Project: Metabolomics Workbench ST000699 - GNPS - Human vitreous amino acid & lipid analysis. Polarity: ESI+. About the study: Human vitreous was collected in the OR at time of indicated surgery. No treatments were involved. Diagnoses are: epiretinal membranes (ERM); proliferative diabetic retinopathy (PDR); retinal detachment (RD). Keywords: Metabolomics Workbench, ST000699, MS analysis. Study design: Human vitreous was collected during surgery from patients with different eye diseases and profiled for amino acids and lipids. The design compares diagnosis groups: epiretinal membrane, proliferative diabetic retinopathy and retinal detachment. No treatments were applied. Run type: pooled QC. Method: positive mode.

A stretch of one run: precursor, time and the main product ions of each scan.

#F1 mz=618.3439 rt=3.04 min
88.0783 4
88.1125 100
119.0857 4
531.2756 17
559.1723 6

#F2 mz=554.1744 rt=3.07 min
207.0321 8
223.0639 23
225.0415 4
266.9996 15
268.9761 3
281.0518 18
285.0086 4
297.0822 7
299.0622 3
341.0169 3
355.0703 76
371.1017 100
420.1846 4
429.0874 2
445.1169 3
519.1405 6
537.1486 7
554.1780 18

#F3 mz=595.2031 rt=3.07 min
59.0640 27
414.9554 4
541.4524 11
554.2601 5
559.4704 15
560.4608 12
595.1993 100

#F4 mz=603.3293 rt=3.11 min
59.0640 1
73.0828 4
183.0387 8
323.2673 7
323.2841 9
481.2109 6
483.1906 9
521.3827 33
543.2463 6
543.3516 11
543.3704 19
545.2697 10
603.3336 100

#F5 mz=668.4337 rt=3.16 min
309.2069 22
310.2135 20
323.2261 70
324.2296 46
327.2174 15
328.2276 11
341.2346 28
341.2554 5
342.2436 25
359.2463 5
383.2444 11
384.2557 14
607.5056 8
608.4999 100
626.5101 22
637.2872 4
651.3166 17
668.4379 29

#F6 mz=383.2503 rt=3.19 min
323.2258 100
341.2374 37
359.2473 3
383.2538 45

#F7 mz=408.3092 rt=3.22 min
81.0189 19
149.0233 56
164.1042 8
167.0338 11
178.1180 12
206.1487 13
220.1658 9
221.1738 91
248.1637 7
249.2066 14
250.1772 100
266.1716 29
278.2099 13
279.1586 7
362.3001 23
367.2838 14
391.2827 32
408.3056 55

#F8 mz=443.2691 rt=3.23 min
98.9753 2
309.2109 36
323.2246 100
324.2393 2
327.2199 8
341.2363 38
359.2455 3
383.2467 22
401.2530 5
443.2673 38

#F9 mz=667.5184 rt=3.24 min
219.1737 1
309.2092 18
322.2070 1
323.2244 58
327.2194 5
341.2346 20
359.2493 1
383.2477 8
401.2554 3
607.4944 50
625.5067 7
667.5147 100

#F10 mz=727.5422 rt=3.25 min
309.2086 9
323.2246 15
327.2213 5
341.2357 7
383.2517 11
443.2686 23
607.4960 22
625.5069 3
667.5182 100
668.5172 2
685.5276 4
727.5411 8

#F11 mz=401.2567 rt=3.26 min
280.9331 3
323.2239 100
341.0987 10
341.2391 46
341.2591 16
343.1911 25
355.2876 10
360.2289 3

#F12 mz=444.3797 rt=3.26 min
59.0634 100
309.2261 2
310.2169 7
323.2267 11
324.2288 43
328.2207 3
341.2322 4
342.2401 13
383.2511 2
384.2498 10
402.2585 4
402.2809 4
444.3781 94

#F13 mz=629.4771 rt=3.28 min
199.0219 2
219.1672 1
344.1212 1
345.2149 12
356.0742 2
453.3542 2
453.3743 2
465.2456 2
465.2760 2
499.2761 2
569.3295 4
569.4036 1
576.4776 1
627.4744 2
629.4799 100

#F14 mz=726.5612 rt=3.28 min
323.2238 54
329.2428 18
341.2330 42
367.2853 25
368.2830 54
381.2969 48
382.2607 100
382.3042 34
400.2713 27
442.2937 35
543.4024 36
666.5248 42
666.5565 63
667.4012 86
667.5046 69
667.5308 78
685.4879 26
726.5622 36

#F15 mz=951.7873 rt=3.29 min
309.2076 2
323.2249 10
341.2386 6
355.1107 4
602.3469 2
607.4963 32
625.5070 4
667.5153 100
685.5201 4
891.7630 21
891.8008 9
951.7825 30

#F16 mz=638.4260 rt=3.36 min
59.0635 23
165.0310 3
337.0186 2
337.0341 2
353.1895 7
354.1933 10
394.0981 2
525.2186 2
526.2241 5
581.2907 2
582.2399 2
582.2789 18
603.4609 2
603.5226 3
621.2997 1
621.3983 2
636.2945 2
638.4277 100

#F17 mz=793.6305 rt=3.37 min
149.0203 13
167.0313 10
221.1731 41
228.1935 9
391.2682 37
408.3101 100
659.3248 12
671.3985 20
689.4719 32
731.3608 8
731.4601 8
733.3925 19
733.4313 91
775.5460 17
775.5766 13
776.5732 8
776.6028 13
791.0587 21

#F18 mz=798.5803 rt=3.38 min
149.0228 20
167.0376 7
184.0738 5
221.1803 10
249.1689 3
250.1789 8
261.1477 4
279.1566 9
391.2856 100
408.3097 23
413.2642 16
738.3297 6
780.5715 5
798.5723 82

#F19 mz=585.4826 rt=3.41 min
59.0629 25
121.0991 3
183.1207 3
297.2310 3
299.1450 3
379.2693 3
413.2635 18
465.2330 4
481.2806 3
525.2972 6
549.4081 3
550.4474 6
567.4059 9
568.2236 3
568.2440 13
568.4444 6
568.4727 6
585.4876 100

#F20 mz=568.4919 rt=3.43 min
133.0843 4
201.1636 3
263.2488 4
265.2181 6
279.2328 13
284.2942 33
285.2981 26
327.2054 4
361.3275 3
415.3608 5
479.4251 3
487.4457 10
497.4300 23
508.2196 3
508.3192 6
515.4422 30
533.4550 100
551.4630 45

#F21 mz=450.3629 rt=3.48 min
59.0634 100
60.0661 6
147.1153 2
149.0250 2
259.2420 3
317.2487 4
321.2696 3
349.2434 16
405.3703 3
415.3616 17
433.3599 5
433.3772 4

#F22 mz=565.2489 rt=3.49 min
59.0608 3
215.1435 1
223.0528 15
239.0530 4
271.2071 5
279.1093 2
297.1234 1
335.1795 4
354.8696 2
377.0865 3
397.0605 6
432.9645 3
433.1496 1
453.1230 20
509.1732 14
509.1925 27
565.2442 100

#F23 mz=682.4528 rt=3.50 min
59.0635 8
119.0873 10
133.0652 7
237.1706 9
279.1294 3
292.2826 3
411.1785 7
531.2443 3
531.2673 4
531.2778 11
545.2539 8
609.2849 4
622.2119 9
622.3192 8
638.1317 5
665.2840 4
665.3399 53
682.4508 100

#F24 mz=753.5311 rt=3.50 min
316.0891 3
363.2507 45
411.9452 5
413.2654 100
534.2668 5
735.4344 4
753.5220 46

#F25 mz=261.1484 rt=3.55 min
98.9755 100
99.9787 55
117.9932 9
140.0043 25
141.0026 34
158.9993 40
159.0210 10
159.0356 13
160.0025 37
160.0394 13
177.0432 7
180.9841 7
200.9688 15
201.0679 11
204.1898 4
220.0513 16

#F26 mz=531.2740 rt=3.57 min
117.0711 2
119.0856 52
129.0574 2
133.0656 11
135.0828 3
151.0753 2
177.0939 1
235.1461 2
243.0997 3
263.1266 5
279.1259 2
307.1157 5
342.2438 2
397.2013 8
411.1799 8
417.3702 8
514.3533 2
531.2700 100

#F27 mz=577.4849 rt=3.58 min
120.1005 8
355.2893 7
383.3145 10
391.3640 10
405.3693 16
413.2741 28
417.3917 5
429.3500 5
447.4041 5
463.3702 14
523.4472 20
541.4532 8
541.4700 7
542.4067 13
559.4696 100
560.2983 6
560.4799 8
568.9373 12

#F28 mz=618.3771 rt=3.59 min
88.1136 26
149.0209 1
228.2755 1
391.2881 2
497.9546 2
531.2731 6
559.1763 9
618.3753 100

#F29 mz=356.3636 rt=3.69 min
59.0632 100
59.0846 2
88.1132 4
161.0949 4
274.1534 12
298.3118 40
321.2757 7
337.9794 7
338.3368 7
339.3188 17

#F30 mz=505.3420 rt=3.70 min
59.0625 32
115.0885 4
149.0286 4
361.2932 5
429.3689 8
449.3951 4
505.3372 100

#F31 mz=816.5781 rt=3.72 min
133.0635 3
184.0736 14
313.0790 1
457.2730 2
458.2838 3
515.1808 1
645.2333 1
665.2633 19
780.5402 1
781.3151 2
781.3313 7
798.5569 16
798.6069 1
799.3217 4
799.3425 2
799.3890 1
814.0001 1
816.5728 100

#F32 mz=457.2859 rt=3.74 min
173.0411 4
256.9644 4
285.1705 3
289.0999 6
311.1171 3
323.2252 72
337.2408 16
341.2372 22
345.1599 12
355.2461 3
355.2620 4
397.2769 35
401.2246 39
415.3048 6
416.2808 4
423.2462 4
440.2662 6
457.2841 100

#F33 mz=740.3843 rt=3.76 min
88.1128 16
184.0719 1
381.2921 3
413.2623 15
414.2717 14
414.2978 1
574.1401 2
633.1615 2
634.1847 2
655.3134 1
658.3112 9
660.5300 1
680.3052 2
699.2407 35
699.2911 1
740.3926 100

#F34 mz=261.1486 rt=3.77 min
54.9849 2
98.9763 100
99.9796 47
140.0044 7
140.0123 10
141.0010 10
158.9997 32
159.0297 43
160.0034 35
160.0329 14
160.0378 27
177.0131 8
178.0474 15
219.0542 13

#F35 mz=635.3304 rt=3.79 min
219.1712 5
271.2062 1
335.1930 4
467.1439 2
523.2034 34
579.2605 29
618.1898 3
626.9775 4
635.3273 100

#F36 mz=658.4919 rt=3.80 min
133.0678 2
177.0912 28
177.1126 1
459.2484 4
459.2616 7
598.4398 6
617.1834 12
658.4880 100

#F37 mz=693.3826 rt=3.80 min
59.0637 13
358.3159 4
605.4340 19
693.3839 100

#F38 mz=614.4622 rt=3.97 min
88.1144 2
177.0903 34
263.2336 6
281.2457 18
299.2624 7
317.2693 5
400.9793 2
415.2316 6
555.3722 7
561.4994 4
563.0707 4
579.0995 7
579.1257 2
579.3773 3
579.5073 3
597.4327 2
597.5084 7
614.4627 100

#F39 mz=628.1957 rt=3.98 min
73.0488 2
207.0329 4
223.0627 23
241.0739 3
266.9994 14
268.9796 2
281.0512 18
285.0102 4
297.0823 8
299.0627 3
341.0183 15
355.0703 85
371.1019 100
429.0881 14
445.1202 25
593.1571 7
611.1669 5
628.1923 55

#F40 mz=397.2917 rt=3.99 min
59.0602 9
59.0670 8
155.0285 10
155.0487 12
173.0380 9
173.0491 2
216.9526 18
234.9597 3
256.9680 13
285.1726 19
380.3113 6
397.2969 100

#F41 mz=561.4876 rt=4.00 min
171.1402 4
543.4723 34
561.4830 100

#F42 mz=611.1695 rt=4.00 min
221.0829 47
281.0542 100
282.0446 32
355.0747 18
356.0767 36
413.2629 19

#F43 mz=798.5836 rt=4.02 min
149.0230 18
167.0339 7
184.0729 9
261.1481 4
279.1609 9
391.2839 100
408.3089 4
780.5542 38

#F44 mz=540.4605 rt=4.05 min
102.1291 100
191.1089 18
223.0666 62
225.0558 36
251.2020 37
281.0593 39
282.0592 33
283.0500 45
283.9177 17
299.0898 30
301.0593 15
327.1998 37
454.2524 51
496.3122 59
505.0998 12
505.4275 35
523.4022 12
540.4667 63

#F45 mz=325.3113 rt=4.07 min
55.0567 30
57.0756 7
69.0735 16
71.0923 13
104.9931 7
115.0799 8
121.1008 8
173.1268 13
180.1739 40
205.1950 10
208.1711 100
220.9797 28
222.9889 7
226.1784 14
242.9504 11
262.9773 15
289.2932 8
308.2582 21

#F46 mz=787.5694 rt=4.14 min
173.0416 4
285.1699 6
303.1770 2
396.2809 4
396.3172 3
397.2916 75
414.2634 2
415.2799 2
415.3022 17
725.3633 2
727.3286 2
743.4104 2
787.5684 100

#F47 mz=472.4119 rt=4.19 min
59.0634 17
102.1281 7
301.1429 3
409.4055 3
413.2667 100
414.2712 20
437.3981 3
472.4109 35

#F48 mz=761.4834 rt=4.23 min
179.1051 3
219.1742 73
688.3914 3
701.4020 2
744.4567 10
761.4840 100

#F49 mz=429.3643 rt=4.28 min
59.0627 100
165.0907 5
309.0449 5
327.0573 4
351.2597 7
383.3301 11
429.3690 99

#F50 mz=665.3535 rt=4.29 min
111.0458 2
119.0860 22
133.0646 19
184.0703 7
235.1531 4
237.1623 34
237.1780 6
275.1511 1
279.1190 15
298.7380 1
307.1031 3
411.1802 5
413.2736 11
429.1907 3
441.1871 17
545.2513 4
605.4334 30
665.3511 100

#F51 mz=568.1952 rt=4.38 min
149.0446 8
207.0278 10
223.0660 27
237.0768 67
267.0020 28
268.9804 14
281.0513 96
285.0093 9
297.0772 11
299.0629 16
341.0115 15
355.0718 88
371.1018 100
415.0395 29
503.1078 42
519.1373 86
519.1989 8
568.1882 64

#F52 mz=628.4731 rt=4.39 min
119.0857 4
177.0909 20
223.0638 4
266.9977 4
281.0511 5
355.0689 15
355.2855 4
371.1020 14
429.0844 5
439.3753 7
445.1169 6
467.4104 9
485.3497 10
557.4427 4
593.1521 5
611.3041 4
611.4307 38
628.4822 100

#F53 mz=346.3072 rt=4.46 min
98.9826 5
127.0238 1
174.9918 1
176.9858 1
214.0489 4
263.9858 11
286.2126 3
302.0264 7
329.0135 10
346.3075 100

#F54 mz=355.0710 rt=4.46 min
69.0723 3
73.0473 4
83.0853 3
111.1146 3
135.1140 2
149.1323 3
163.1506 2
250.9650 4
254.2400 3
266.9989 12
268.2636 2
282.2812 3
285.0101 2
295.1892 2
303.3060 9
321.3136 15
338.3440 100
355.0720 24

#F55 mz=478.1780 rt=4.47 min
73.0478 5
88.1127 5
207.0327 15
221.0839 21
223.0643 27
225.0444 7
239.0921 3
265.0188 5
266.9987 24
268.9796 3
281.0508 65
285.0124 5
297.0829 30
299.0617 9
355.0708 72
371.1017 100
461.1512 4
478.1779 22

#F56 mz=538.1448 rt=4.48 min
207.0313 35
209.0143 3
223.0638 100
225.0435 12
265.0187 3
281.0525 83
283.0396 4
297.0840 16
299.0627 28
326.9638 2
415.0376 6
503.1058 10
505.1005 2
521.1193 34
538.1465 27

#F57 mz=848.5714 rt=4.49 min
184.0720 21
338.3529 2
413.2631 3
786.3637 2
830.5179 5
830.5703 85
848.5734 100

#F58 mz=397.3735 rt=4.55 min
59.0624 100
60.0648 10
60.0836 3
97.1040 3
111.1142 4
137.1305 6
139.1134 3
155.0331 3
173.0400 5
198.1916 4
256.9625 3
303.1831 4
303.3061 11
321.3193 18
338.3420 99
339.3418 3
339.3500 4
397.3708 3

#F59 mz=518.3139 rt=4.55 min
127.1134 13
155.1438 4
156.1448 4
180.9760 16
181.1343 2
327.2464 4
327.2533 2
328.2444 4
328.2619 12
329.2642 23
355.2759 10
355.2892 5
356.2827 22
357.2285 4
357.2927 43
360.3257 86
372.9440 10
518.3127 100

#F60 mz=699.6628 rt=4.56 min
360.3245 55
361.3273 100
362.3292 48
699.6589 20

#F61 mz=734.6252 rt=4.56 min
59.0635 4
173.0413 4
285.1683 8
303.1766 3
327.0786 4
344.3478 2
396.2888 2
396.3947 7
397.2930 100
397.3963 11
415.3037 30
616.1788 3
616.2003 2
734.6242 69

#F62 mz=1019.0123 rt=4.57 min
343.3521 4
344.3511 85
681.6859 100
1019.0204 21

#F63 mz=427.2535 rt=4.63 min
164.9845 11
178.9992 19
180.9795 5
192.9803 1
194.9940 8
196.9762 4
197.0118 3
210.9899 3
219.0313 1
247.0657 10
261.0748 3
261.1022 2
265.0728 3
277.0751 2
279.0856 4
329.1407 2
344.9818 1
427.2547 100

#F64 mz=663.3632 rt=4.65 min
59.0639 6
184.0736 28
185.0743 7
185.0865 2
186.0768 4
605.3207 13
625.4310 3
663.3671 100

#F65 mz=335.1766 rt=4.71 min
149.0256 14
223.0643 2
243.1645 2
243.1810 7
256.9684 18
271.2052 18
274.9781 15
279.1095 10
279.1226 11
335.1767 100

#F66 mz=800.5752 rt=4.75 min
184.0736 24
782.5673 100
800.5787 56

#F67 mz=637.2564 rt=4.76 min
223.0582 3
279.1161 4
335.1740 12
453.1205 7
509.1848 31
525.1625 5
565.2402 23
581.2195 5
581.2541 5
581.2822 5
619.3162 4
621.3076 100

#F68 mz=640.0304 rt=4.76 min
223.0510 6
224.0545 3
271.2045 2
272.2073 3
279.1137 4
280.1173 3
335.1783 3
336.1797 4
453.1220 5
454.1256 8
509.1835 12
510.1879 32
565.2474 4
566.2507 25
621.3107 2
622.3131 100
623.3154 10

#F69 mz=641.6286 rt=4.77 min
336.1810 2
455.1268 4
456.1305 3
510.1873 3
511.1905 12
512.1936 18
567.2518 6
568.2561 17
623.3147 4
624.3184 100

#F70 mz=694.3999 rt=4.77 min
74.0979 9
184.0699 1
223.0471 2
327.2905 3
407.2637 2
509.1811 3
565.2391 2
565.2582 1
579.5316 39
621.3024 24
694.3961 100

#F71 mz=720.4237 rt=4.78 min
100.1125 39
124.9989 4
184.0719 100
185.0729 14
367.0955 5
385.1110 4
386.1101 5
452.1600 5
466.3531 4
509.2031 5
604.2031 4
621.3183 38
622.2225 12
660.2718 9
678.2692 25
702.5643 6

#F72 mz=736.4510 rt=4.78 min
116.1035 2
116.1180 1
116.1435 55
509.1903 3
621.3115 13
623.3158 13
676.4055 9
718.3039 5
736.4432 100

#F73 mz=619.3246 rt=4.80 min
104.1032 100
124.9998 73

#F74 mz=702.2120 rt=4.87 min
223.0638 14
266.9996 8
281.0518 15
297.0836 10
299.0623 3
315.0947 3
341.0184 25
355.0706 63
359.0292 4
371.1021 60
429.0897 43
445.1204 42
519.1406 3
643.2923 12
644.2955 10
667.1763 13
685.1890 3
702.2126 100
